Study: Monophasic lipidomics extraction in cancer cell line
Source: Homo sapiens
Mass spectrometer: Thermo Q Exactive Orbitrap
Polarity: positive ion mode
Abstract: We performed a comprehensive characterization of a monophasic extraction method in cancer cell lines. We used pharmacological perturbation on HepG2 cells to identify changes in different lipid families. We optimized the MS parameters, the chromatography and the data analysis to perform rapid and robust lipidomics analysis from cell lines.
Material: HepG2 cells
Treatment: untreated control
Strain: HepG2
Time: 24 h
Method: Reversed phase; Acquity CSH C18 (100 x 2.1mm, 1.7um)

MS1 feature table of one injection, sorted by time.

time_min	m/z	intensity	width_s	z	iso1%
7.53	678.5420	5.8e5	5	-	-
7.53	494.5666	3.7e5	8	-	-
7.55	703.0985	2.2e6	7	1	44
7.55	705.0718	1.1e6	5	-	-
7.55	275.3518	4.8e5	6	-	-
7.56	823.5347	3.4e6	6	1	63
7.56	750.5666	3.2e6	7	1	49
7.56	276.5814	1.1e6	6	-	-
7.56	742.5355	1.1e6	6	-	-
7.56	429.3724	7.4e5	4	-	-
7.56	845.5144	6.8e5	5	-	-
7.56	385.3460	2.5e5	7	-	-
7.57	708.5913	9.3e5	5	-	-
7.57	927.5265	7.9e5	5	-	-
7.57	850.5994	6.8e5	3	-	-
7.57	685.5677	5.5e5	5	-	-
7.58	704.0687	3.0e6	6	-	-
7.59	828.5485	4.8e6	5	1	48
7.59	883.5269	4.0e6	6	1	45
7.59	778.5354	3.7e6	5	1	45
7.59	726.5100	3.2e6	5	-	-
7.61	520.5100	2.3e6	6	1	34
7.63	721.5804	3.8e6	5	1	50
7.63	818.5896	2.6e6	5	-	-
7.63	819.5903	2.3e6	6	-	-
7.63	844.6071	2.1e6	4	-	-
7.63	884.6004	1.3e6	5	-	-
7.63	825.5427	8.9e5	12	-	-
7.64	744.4943	2.0e6	5	-	-
7.64	718.0249	1.7e6	4	-	-
7.64	793.6481	1.7e6	4	1	50
7.64	272.9763	1.4e6	5	-	-
7.64	837.6659	1.0e6	4	-	-
7.64	764.5916	8.6e5	4	-	-
7.64	271.7783	6.1e5	5	-	-
7.64	740.5503	4.1e5	6	-	-
7.66	826.4938	3.6e6	5	1	50
7.66	589.5204	7.4e5	5	-	-
7.68	814.5395	3.3e6	6	1	51
7.68	970.6097	2.3e6	4	-	-
